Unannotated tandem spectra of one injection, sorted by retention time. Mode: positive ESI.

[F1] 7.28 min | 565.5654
peak	mz	relative abundance
1	281.2840	14
2	282.2181	1
3	282.2666	87
4	283.2716	25
5	284.2783	4
6	299.2929	22
7	300.2952	5
8	309.3153	14
9	310.2995	100
10	311.3036	21
11	312.3109	4
12	327.3251	17
13	328.3344	5
14	548.5541	1
15	563.3765	3
16	565.5634	5

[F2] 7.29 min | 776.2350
peak	mz	relative abundance
1	73.0120	6
2	147.0420	3
3	149.0209	8
4	167.0335	9
5	223.0470	30
6	224.0477	7
7	225.0271	14
8	239.0797	3
9	266.9852	8
10	281.0385	15
11	282.0386	4
12	284.9973	26
13	285.9979	6
14	286.9944	4
15	297.0701	8
16	299.0504	48
17	300.0508	14
18	301.0488	7
19	341.0087	13
20	342.0094	4
21	355.0612	100
22	356.0620	37
23	357.0596	21
24	358.0597	5
25	359.0201	40
26	360.0208	12
27	361.0183	8
28	371.0930	26
29	372.0946	9
30	373.0865	7
31	415.0312	5
32	429.0831	20
33	430.0844	9
34	431.0815	6
35	445.1141	6
36	446.1163	3

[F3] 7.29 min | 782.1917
peak	mz	relative abundance
1	73.0120	2
2	149.0209	2
3	167.0331	2
4	223.0466	5
5	224.0478	3
6	225.0403	3
7	227.0238	2
8	281.0383	2
9	282.0392	1
10	283.0383	2
11	284.9976	5
12	285.9978	3
13	286.9955	3
14	299.0513	8
15	300.0510	5
16	301.0479	7
17	302.0475	2
18	341.0092	2
19	343.0065	2
20	355.0613	11
21	356.0625	12
22	357.0593	16
23	358.0596	8
24	359.0198	5
25	359.0573	3
26	360.0206	5
27	361.0178	7
28	362.0185	3
29	371.0933	2
30	372.0948	3
31	373.0919	4
32	374.0908	2
33	430.0848	2
34	431.0829	3
35	432.0833	3
36	782.1913	100

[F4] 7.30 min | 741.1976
peak	mz	relative abundance
1	73.0121	7
2	147.0413	12
3	149.0206	31
4	150.0223	5
5	167.0334	30
6	207.0131	5
7	221.0676	13
8	225.0264	23
9	226.0280	4
10	239.0795	28
11	240.0801	7
12	281.0383	30
13	282.0394	7
14	283.0338	6
15	284.9975	11
16	299.0500	100
17	300.0505	27
18	301.0480	15
19	326.9562	5
20	341.0081	15
21	342.0089	5
22	343.0034	4
23	344.9671	15
24	345.9677	4
25	355.0610	19
26	356.0612	7
27	357.0583	4
28	359.0203	52
29	360.0198	19
30	361.0194	12
31	415.0300	23
32	416.0313	10
33	417.0286	6
34	429.0831	9
35	430.0840	5
36	503.1059	4

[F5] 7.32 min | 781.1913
peak	mz	relative abundance
1	73.0119	4
2	149.0209	6
3	167.0326	4
4	223.0471	13
5	224.0475	5
6	225.0314	6
7	266.9852	4
8	281.0386	6
9	282.0391	4
10	283.0363	4
11	284.9965	13
12	285.9974	6
13	286.9952	6
14	299.0509	18
15	300.0513	12
16	301.0475	10
17	341.0089	4
18	342.0104	3
19	343.0060	3
20	355.0608	27
21	356.0609	22
22	357.0593	25
23	358.0600	8
24	359.0207	14
25	360.0195	10
26	361.0178	11
27	362.0163	3
28	371.0936	6
29	372.0934	5
30	373.0904	6
31	374.0883	3
32	429.0838	6
33	430.0816	5
34	431.0811	7
35	432.0791	3
36	781.1888	100

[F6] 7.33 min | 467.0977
peak	mz	relative abundance
1	297.1217	4
2	299.0497	3
3	465.2256	4
4	467.0974	100

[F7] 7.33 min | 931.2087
peak	mz	relative abundance
1	91.0256	1
2	167.0361	1
3	223.0462	4
4	224.0476	4
5	225.0437	2
6	226.0219	1
7	266.9944	1
8	281.0402	2
9	284.9961	1
10	297.0686	1
11	298.0720	1
12	299.0499	7
13	300.0505	4
14	301.0483	2
15	341.0049	1
16	342.0117	1
17	355.0607	12
18	356.0598	7
19	357.0594	9
20	359.0183	4
21	360.0181	2
22	361.0210	1
23	371.0955	2
24	372.0970	2
25	373.0911	3
26	416.0354	1
27	429.0789	6
28	430.0857	4
29	431.0806	2
30	432.0726	1
31	432.1060	1
32	725.4302	2
33	929.2204	2
34	931.2089	100

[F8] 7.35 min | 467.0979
peak	mz	relative abundance
1	80.9133	6
2	212.2141	5
3	300.0562	4
4	464.3198	5
5	465.2197	7
6	467.0982	100

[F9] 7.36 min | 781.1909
peak	mz	relative abundance
1	124.0594	5
2	149.0199	4
3	167.0350	5
4	184.0532	10
5	223.0470	11
6	224.0483	5
7	225.0284	6
8	284.9983	7
9	285.9973	6
10	286.9944	4
11	299.0500	22
12	300.0512	10
13	301.0495	8
14	341.0163	4
15	342.0083	4
16	343.0071	4
17	355.0619	19
18	356.0629	15
19	357.0580	23
20	358.0590	5
21	359.0187	10
22	360.0219	9
23	361.0167	10
24	362.0169	3
25	371.0945	9
26	372.0937	5
27	373.0899	6
28	415.0329	3
29	431.0804	8
30	432.0832	4
31	509.4474	4
32	523.4691	3
33	551.3265	4
34	607.3978	3
35	725.4353	7
36	781.1891	100

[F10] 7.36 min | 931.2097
peak	mz	relative abundance
1	223.0468	5
2	224.0486	5
3	225.0298	2
4	281.0429	2
5	285.0003	1
6	285.9941	1
7	297.0666	1
8	299.0486	5
9	300.0505	2
10	301.0479	2
11	343.0010	1
12	355.0591	16
13	356.0618	10
14	357.0596	9
15	358.0610	1
16	359.0204	3
17	359.0570	1
18	360.0208	3
19	360.0589	1
20	361.0123	1
21	362.0284	1
22	371.0934	2
23	372.0967	2
24	373.0799	2
25	374.1009	1
26	429.0807	2
27	430.0842	4
28	431.0806	3
29	447.1035	1
30	503.1021	1
31	929.2078	1
32	929.2541	1
33	931.2087	100

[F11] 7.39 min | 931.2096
peak	mz	relative abundance
1	73.0117	1
2	167.0378	1
3	223.0451	2
4	224.0495	1
5	225.0273	2
6	225.0521	2
7	284.9948	3
8	285.9942	2
9	299.0525	3
10	300.0526	3
11	301.0487	3
12	355.0616	11
13	356.0638	5
14	357.0598	9
15	358.0580	3
16	359.0180	5
17	360.0186	1
18	361.0194	2
19	371.0900	2
20	372.0877	1
21	373.0871	2
22	429.0832	3
23	430.0893	2
24	431.0834	4
25	445.1104	1
26	929.2372	3
27	931.2094	100

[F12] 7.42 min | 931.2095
peak	mz	relative abundance
1	198.9568	4
2	223.0474	5
3	355.0652	13
4	356.0597	10
5	357.0594	6
6	359.0201	3
7	360.0271	3
8	361.0247	3
9	373.0959	3
10	429.0806	8
11	431.0796	3
12	432.0883	3
13	767.4869	3
14	929.2450	6
15	931.2104	100

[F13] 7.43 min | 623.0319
peak	mz	relative abundance
1	269.9241	6
2	287.9359	5
3	289.9316	7
4	290.9160	5
5	291.9256	4
6	329.9476	4
7	331.9435	14
8	333.9397	5
9	351.9510	9
10	352.9380	4
11	353.9469	6
12	373.9568	4
13	393.9633	26
14	395.9609	5
15	413.9701	17
16	415.9662	15
17	455.9820	22
18	457.9778	6
19	475.9904	24
20	477.9849	41
21	478.9814	4
22	540.0040	99
23	541.0070	9
24	558.0147	32
25	623.0308	100

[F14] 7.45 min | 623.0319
peak	mz	relative abundance
1	125.9643	4
2	269.9234	5
3	289.9306	7
4	291.9263	5
5	311.9367	4
6	329.9482	4
7	331.9447	11
8	333.9388	4
9	351.9512	8
10	353.9465	6
11	373.9553	5
12	393.9631	23
13	395.9594	4
14	413.9716	14
15	415.9664	13
16	455.9835	21
17	457.9787	6
18	475.9893	22
19	477.9854	39
20	540.0038	100
21	541.0063	10
22	558.0157	30
23	623.0316	91

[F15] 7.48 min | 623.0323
peak	mz	relative abundance
1	287.9346	4
2	289.9300	9
3	331.9428	11
4	351.9515	10
5	353.9465	4
6	393.9634	20
7	413.9711	13
8	415.9662	12
9	455.9838	17
10	457.9814	5
11	475.9901	25
12	477.9862	38
13	540.0044	100
14	541.0074	9
15	558.0151	33
16	623.0316	99

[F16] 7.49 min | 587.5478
peak	mz	relative abundance
1	269.9255	1
2	393.9685	1
3	558.0194	6
4	585.2890	1
5	585.4327	1
6	586.0438	1
7	587.5481	100

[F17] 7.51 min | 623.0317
peak	mz	relative abundance
1	269.9239	5
2	274.9185	4
3	287.9354	5
4	289.9312	6
5	290.9155	5
6	291.9267	4
7	329.9473	5
8	331.9445	13
9	351.9521	9
10	352.9338	4
11	353.9479	4
12	373.9592	4
13	391.9692	4
14	393.9638	23
15	395.9604	5
16	413.9711	16
17	415.9669	13
18	455.9825	23
19	457.9797	7
20	475.9897	22
21	477.9860	36
22	478.9854	4
23	540.0040	100
24	541.0062	9
25	558.0149	34
26	559.0208	4
27	623.0311	87

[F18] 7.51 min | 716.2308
peak	mz	relative abundance
1	73.0120	8
2	91.0250	5
3	149.0201	9
4	167.0312	5
5	194.9828	46
6	223.0459	21
7	224.0456	6
8	225.0259	16
9	237.0638	100
10	238.0645	19
11	239.0766	10
12	266.9855	6
13	281.0384	17
14	284.9971	38
15	285.9946	5
16	297.0705	11
17	299.0500	37
18	300.0538	13
19	301.0511	6
20	341.0084	21
21	343.0038	5
22	355.0612	86
23	356.0639	40
24	357.0605	21
25	359.0196	61
26	360.0222	20
27	361.0172	11
28	371.0919	25
29	372.0924	8
30	373.0818	5
31	429.0839	26
32	430.0817	17
33	431.0823	9
34	445.1085	7
35	521.4528	11
36	523.4692	9

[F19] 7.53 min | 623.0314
peak	mz	relative abundance
1	269.9240	4
2	289.9303	6
3	290.9165	5
4	291.9279	5
5	329.9485	4
6	331.9438	12
7	333.9398	4
8	351.9519	10
9	353.9481	4
10	373.9577	4
11	391.9662	4
12	393.9634	22
13	395.9599	5
14	411.9746	4
15	413.9700	15
16	415.9661	14
17	455.9829	21
18	457.9778	7
19	475.9899	26
20	477.9857	38
21	540.0045	100
22	541.0058	7
23	558.0140	35
24	623.0314	91

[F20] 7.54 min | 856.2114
peak	mz	relative abundance
1	149.0212	3
2	167.0327	5
3	223.0454	7
4	224.0480	4
5	225.0319	3
6	281.0392	3
7	283.0365	3
8	284.9971	9
9	285.9994	4
10	286.9964	5
11	297.0742	3
12	299.0510	13
13	300.0512	8
14	301.0473	9
15	341.0070	2
16	342.0105	3
17	343.0060	4
18	355.0609	28
19	356.0618	25
20	357.0605	31
21	358.0601	12
22	359.0209	10
23	359.0580	5
24	360.0205	7
25	361.0177	12
26	362.0161	4
27	371.0937	9
28	372.0945	7
29	373.0882	10
30	374.0877	4
31	429.0832	5
32	430.0864	5
33	431.0818	7
34	432.0838	3
35	447.1140	3
36	856.2110	100

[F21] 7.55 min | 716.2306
peak	mz	relative abundance
1	147.0415	5
2	149.0186	7
3	167.0325	7
4	194.9837	62
5	195.9833	6
6	223.0464	18
7	224.0457	5
8	225.0264	10
9	237.0638	88
10	238.0647	19
11	239.0695	10
12	281.0413	12
13	284.9962	23
14	285.9962	5
15	297.0674	7
16	299.0501	51
17	300.0493	15
18	301.0506	8
19	341.0061	21
20	355.0605	100
21	356.0624	40
22	357.0577	12
23	358.0551	5
24	359.0202	46
25	360.0198	24
26	361.0188	14
27	371.0940	17
28	372.0968	10
29	373.0705	6
30	429.0803	19
31	430.0856	11
32	431.0832	5
33	432.0765	5
34	445.1149	6
35	446.1142	7
36	523.4677	12

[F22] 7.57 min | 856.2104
peak	mz	relative abundance
1	73.0115	4
2	149.0212	3
3	167.0339	4
4	223.0472	11
5	224.0472	5
6	225.0402	6
7	281.0396	5
8	283.0380	3
9	284.9977	13
10	285.9992	4
11	286.9964	7
12	297.0739	3
13	299.0508	15
14	300.0516	11
15	301.0474	11
16	302.0493	3
17	343.0088	5
18	355.0609	34
19	356.0623	28
20	357.0602	36
21	358.0594	17
22	359.0206	12
23	359.0576	6
24	360.0217	12
25	361.0181	15
26	362.0188	5
27	371.0935	9
28	372.0953	8
29	373.0906	12
30	374.0918	5
31	429.0849	6
32	430.0844	6
33	431.0805	9
34	432.0835	6
35	447.1119	5
36	856.2111	100

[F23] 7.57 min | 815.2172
peak	mz	relative abundance
1	73.0124	8
2	91.0262	7
3	147.0417	4
4	149.0212	20
5	150.0225	4
6	167.0347	20
7	221.0661	19
8	222.0716	5
9	225.0260	23
10	239.0793	58
11	240.0810	11
12	241.0769	5
13	266.9857	6
14	281.0392	19
15	284.9987	27
16	285.9982	6
17	286.9966	5
18	299.0513	67
19	300.0513	19
20	301.0466	12
21	303.0110	4
22	341.0098	7
23	344.9684	7
24	355.0608	100
25	356.0615	37
26	357.0598	19
27	359.0208	27
28	360.0221	11
29	361.0191	5
30	373.0744	7
31	415.0301	22
32	416.0287	7
33	417.0255	5
34	418.9885	12
35	429.0836	6
36	430.0840	4

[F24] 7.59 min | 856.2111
peak	mz	relative abundance
1	149.0204	3
2	167.0326	3
3	223.0462	8
4	224.0485	5
5	225.0300	4
6	225.0401	4
7	266.9872	3
8	281.0394	4
9	284.9966	8
10	285.9980	5
11	286.9933	5
12	297.0699	3
13	299.0517	15
14	300.0516	9
15	301.0485	10
16	341.0090	3
17	343.0057	4
18	355.0616	29
19	356.0618	26
20	357.0594	32
21	358.0595	14
22	359.0206	11
23	359.0566	4
24	360.0210	8
25	361.0186	11
26	362.0198	3
27	371.0938	8
28	372.0944	9
29	373.0917	11
30	374.0909	6
31	429.0826	5
32	430.0821	5
33	431.0812	8
34	432.0827	5
35	447.1137	3
36	856.2104	100

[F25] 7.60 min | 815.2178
peak	mz	relative abundance
1	73.0117	6
2	147.0417	9
3	149.0212	18
4	167.0333	22
5	221.0672	26
6	222.0684	6
7	225.0263	27
8	239.0785	49
9	240.0809	10
10	241.0774	6
11	266.9862	8
12	281.0379	18
13	282.0399	6
14	283.0379	5
15	284.9971	24
16	285.9991	4
17	286.9927	5
18	299.0506	72
19	300.0500	17
20	301.0477	10
21	341.0078	8
22	344.9668	9
23	355.0608	100
24	356.0625	37
25	357.0583	19
26	358.0603	6
27	359.0195	32
28	360.0223	8
29	373.0694	4
30	400.9751	6
31	415.0293	18
32	416.0327	6
33	417.0300	4
34	418.9901	9
35	429.0834	8
36	503.1034	4

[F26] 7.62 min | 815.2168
peak	mz	relative abundance
1	73.0120	7
2	147.0406	4
3	149.0211	18
4	150.0211	5
5	167.0333	18
6	221.0662	19
7	222.0681	5
8	225.0256	19
9	226.0262	6
10	239.0791	46
11	240.0801	10
12	266.9846	7
13	281.0373	20
14	282.0377	5
15	283.0361	4
16	284.9978	20
17	285.9966	8
18	286.9950	5
19	299.0502	65
20	300.0511	16
21	301.0490	11
22	341.0088	6
23	344.9659	9
24	355.0615	100
25	356.0609	37
26	357.0588	21
27	358.0596	5
28	359.0200	28
29	360.0201	8
30	361.0188	5
31	400.9792	5
32	415.0302	16
33	416.0289	5
34	417.0297	5
35	418.9868	9
36	429.0830	5

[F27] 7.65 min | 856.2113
peak	mz	relative abundance
1	149.0208	3
2	167.0338	3
3	223.0471	10
4	224.0471	4
5	225.0419	6
6	281.0386	3
7	283.0363	3
8	284.9975	9
9	285.9985	5
10	286.9948	6
11	297.0709	3
12	299.0502	14
13	300.0511	7
14	301.0484	10
15	302.0484	3
16	341.0091	3
17	343.0081	3
18	355.0616	28
19	356.0618	25
20	357.0599	34
21	358.0600	14
22	359.0204	10
23	359.0570	5
24	360.0212	8
25	361.0183	11
26	362.0175	5
27	371.0934	8
28	372.0943	7
29	373.0911	9
30	374.0891	5
31	429.0831	4
32	430.0833	6
33	431.0813	9
34	432.0822	4
35	447.1151	3
36	856.2110	100

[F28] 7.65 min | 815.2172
peak	mz	relative abundance
1	73.0120	7
2	147.0414	7
3	149.0210	16
4	167.0334	17
5	168.0339	4
6	207.0147	5
7	221.0676	15
8	222.0691	5
9	225.0269	20
10	226.0262	3
11	239.0793	40
12	240.0824	9
13	266.9863	5
14	281.0381	16
15	282.0396	6
16	284.9975	20
17	285.9999	8
18	299.0505	55
19	300.0515	19
20	301.0490	8
21	303.0069	3
22	341.0091	9
23	344.9700	6
24	355.0611	100
25	356.0611	35
26	357.0598	16
27	358.0590	6
28	359.0195	24
29	360.0192	9
30	373.0716	8
31	415.0319	14
32	416.0337	5
33	417.0265	4
34	418.9855	6
35	429.0833	7
36	503.1041	4

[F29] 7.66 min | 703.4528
peak	mz	relative abundance
1	97.0689	1
2	109.0738	2
3	137.1060	1
4	176.9713	2
5	194.9838	100
6	195.9886	3
7	196.9867	1
8	207.1934	1
9	211.1898	2
10	223.0451	1
11	297.0699	1
12	299.0489	1
13	299.2484	2
14	327.2865	1
15	401.1971	1
16	461.2210	1
17	475.2292	1
18	509.4534	18
19	510.4564	8
20	511.4613	3
21	531.4383	4
22	532.4429	2
23	671.3817	1
24	701.5508	2
25	703.4542	14

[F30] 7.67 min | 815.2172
peak	mz	relative abundance
1	73.0127	5
2	147.0419	5
3	149.0215	26
4	167.0331	19
5	221.0669	20
6	222.0654	5
7	225.0269	14
8	239.0788	46
9	240.0809	8
10	241.0793	6
11	266.9853	9
12	281.0376	15
13	284.9970	26
14	286.0031	7
15	286.9960	7
16	299.0487	66
17	300.0505	16
18	301.0513	11
19	303.0127	5
20	341.0091	9
21	342.0108	5
22	344.9675	7
23	355.0607	100
24	356.0632	39
25	357.0602	25
26	358.0616	4
27	359.0208	30
28	360.0178	12
29	361.0171	8
30	373.0759	5
31	415.0294	12
32	416.0305	6
33	418.9914	12
34	429.0843	7
35	489.0569	4
36	503.0979	4

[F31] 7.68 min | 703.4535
peak	mz	relative abundance
1	83.0524	1
2	95.0547	1
3	109.0742	2
4	176.9707	2
5	194.9837	100
6	195.9877	4
7	196.9842	1
8	211.1902	1
9	284.9962	1
10	299.0485	2
11	299.2537	1
12	327.2805	1
13	355.0618	2
14	359.0227	1
15	371.0900	1
16	461.2192	1
17	475.2437	1
18	479.2386	1
19	509.4533	25
20	510.4550	7
21	511.4677	2
22	531.4355	5
23	532.4434	2
24	549.4500	2
25	701.5319	1
26	703.4531	13

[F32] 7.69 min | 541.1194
peak	mz	relative abundance
1	147.0406	2
2	149.0211	6
3	150.0217	1
4	151.0202	2
5	167.0343	3
6	168.0361	2
7	169.0329	1
8	223.0639	1
9	227.0228	1
10	239.0821	1
11	241.0781	1
12	256.2480	3
13	281.0382	2
14	282.0393	3
15	282.2691	2
16	283.0370	3
17	283.2616	2
18	284.0358	2
19	284.2773	2
20	299.0507	8
21	300.0518	7
22	301.0483	14
23	302.0465	4
24	303.0439	1
25	311.2846	3
26	328.9545	1
27	343.0060	1
28	345.9678	1
29	346.9635	3
30	347.9678	1
31	361.0157	3
32	362.0148	1
33	416.0289	1
34	417.0331	4
35	418.0296	2
36	541.1187	100

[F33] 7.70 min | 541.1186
peak	mz	relative abundance
1	73.0114	1
2	147.0405	3
3	148.0441	2
4	149.0199	7
5	150.0214	2
6	151.0162	2
7	167.0334	5
8	169.0321	3
9	223.0452	2
10	225.0295	3
11	227.0263	2
12	239.0795	1
13	241.0739	1
14	256.2494	3
15	274.2688	1
16	281.0378	3
17	282.0404	4
18	282.2657	1
19	283.0418	5
20	283.2702	2
21	284.0329	2
22	284.2801	2
23	285.0173	2
24	299.0510	11
25	300.0524	7
26	301.0487	16
27	302.0534	3
28	311.2827	3
29	344.9637	1
30	345.9723	1
31	346.9659	5
32	347.9662	1
33	361.0172	3
34	417.0309	4
35	418.0355	2
36	541.1187	100

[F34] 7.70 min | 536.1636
peak	mz	relative abundance
1	73.0122	3
2	147.0418	12
3	149.0210	26
4	150.0208	3
5	151.0183	2
6	167.0337	27
7	168.0337	3
8	207.0156	2
9	221.0663	5
10	223.0459	6
11	225.0269	10
12	226.0266	2
13	239.0797	13
14	240.0824	3
15	266.9861	2
16	281.0378	29
17	282.0394	8
18	282.2686	3
19	283.0254	6
20	299.0505	100
21	300.0515	32
22	301.0472	15
23	302.0484	3
24	326.9560	9
25	341.0052	5
26	344.9676	20
27	345.9682	8
28	346.9656	4
29	355.0601	2
30	359.0201	14
31	360.0189	5
32	361.0191	3
33	415.0294	18
34	416.0329	9
35	417.0257	6
36	503.1024	2

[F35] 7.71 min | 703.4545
peak	mz	relative abundance
1	95.0529	2
2	109.0738	2
3	123.0895	1
4	125.1094	1
5	137.0311	1
6	176.9723	2
7	194.9836	100
8	195.9868	2
9	196.9863	2
10	299.2485	3
11	355.0678	1
12	359.0223	1
13	387.1788	1
14	509.4539	19
15	510.4587	8
16	511.4644	2
17	531.4333	5
18	532.4504	2
19	549.4500	1
20	700.5952	1
21	701.4156	1
22	703.4553	15

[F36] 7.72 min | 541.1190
peak	mz	relative abundance
1	73.0126	2
2	147.0417	2
3	149.0220	3
4	150.0216	1
5	151.0179	2
6	167.0328	3
7	168.0344	1
8	169.0325	2
9	223.0437	1
10	225.0339	2
11	239.0794	1
12	241.0767	1
13	256.2508	2
14	281.0394	3
15	282.0396	2
16	283.0355	4
17	283.2639	1
18	284.0343	1
19	284.2882	1
20	299.0504	8
21	300.0501	7
22	301.0478	11
23	302.0505	3
24	303.0443	2
25	311.2833	1
26	328.9538	1
27	344.9628	2
28	346.9648	3
29	347.9699	1
30	360.0177	1
31	361.0180	2
32	362.0185	1
33	416.0345	1
34	417.0295	3
35	418.0293	1
36	541.1185	100

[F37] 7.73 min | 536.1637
peak	mz	relative abundance
1	73.0124	6
2	91.0261	2
3	147.0409	13
4	148.0415	3
5	149.0206	34
6	150.0221	5
7	167.0332	29
8	168.0342	5
9	221.0674	5
10	223.0464	8
11	225.0260	8
12	239.0797	11
13	240.0809	2
14	265.0062	2
15	281.0372	35
16	282.0405	8
17	282.2661	4
18	283.0324	4
19	285.0007	2
20	299.0500	100
21	300.0511	27
22	301.0487	12
23	302.0478	2
24	326.9556	5
25	327.9573	3
26	341.0095	5
27	344.9674	21
28	345.9667	6
29	346.9669	5
30	355.0609	3
31	359.0205	11
32	360.0211	5
33	415.0298	15
34	416.0295	7
35	417.0253	5
36	503.1013	2

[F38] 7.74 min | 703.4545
peak	mz	relative abundance
1	81.0364	1
2	109.0723	2
3	111.0902	1
4	137.1074	1
5	176.9709	2
6	194.9841	100
7	195.9860	5
8	223.0489	1
9	327.2791	1
10	355.0552	1
11	401.2032	2
12	509.4544	18
13	510.4562	6
14	511.4582	2
15	531.4339	5
16	532.4404	4
17	549.4496	2
18	701.4282	2
19	703.4529	18

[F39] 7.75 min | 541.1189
peak	mz	relative abundance
1	73.0119	1
2	147.0406	2
3	149.0200	4
4	150.0210	1
5	151.0178	2
6	167.0331	4
7	168.0369	1
8	169.0300	2
9	221.0680	1
10	223.0483	1
11	225.0395	1
12	227.0240	1
13	239.0798	1
14	241.0803	1
15	256.2521	1
16	281.0384	3
17	282.0375	2
18	283.0364	4
19	284.0254	1
20	285.0172	1
21	299.0500	7
22	300.0505	5
23	301.0478	13
24	302.0492	2
25	303.0445	1
26	328.9504	1
27	343.0065	1
28	344.9703	1
29	345.9693	1
30	346.9641	4
31	347.9659	1
32	359.0164	1
33	361.0179	2
34	417.0302	3
35	418.0269	1
36	541.1180	100

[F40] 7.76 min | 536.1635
peak	mz	relative abundance
1	73.0124	4
2	147.0413	9
3	148.0426	2
4	149.0210	28
5	150.0222	3
6	167.0332	28
7	168.0349	4
8	169.0314	2
9	221.0665	6
10	223.0474	6
11	225.0265	9
12	226.0263	2
13	239.0795	10
14	240.0796	2
15	265.0047	2
16	281.0381	33
17	282.0390	8
18	282.2658	2
19	283.0262	5
20	284.9991	2
21	299.0500	100
22	300.0508	28
23	301.0490	14
24	302.0477	2
25	326.9564	6
26	327.9567	2
27	341.0085	4
28	344.9680	20
29	345.9669	7
30	346.9651	4
31	355.0623	2
32	359.0199	12
33	360.0208	3
34	415.0300	15
35	416.0307	7
36	417.0278	4

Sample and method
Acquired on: impact HD
Preparation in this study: Cultures in TSB extracted by SPE Oasis HLB 96-well plate, eluted with 100% MeOH, resuspended in 80% MeOH with 1 uM amitriptyline. UPLC Kinetex C18 column, Bruker Maxis Impact Q-TOF, ESI positive mode.
Study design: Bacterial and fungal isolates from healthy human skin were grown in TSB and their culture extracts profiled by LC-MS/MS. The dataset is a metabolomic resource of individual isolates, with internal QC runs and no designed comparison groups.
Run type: pooled QC
Study: Human Skin Microbiome Isolates
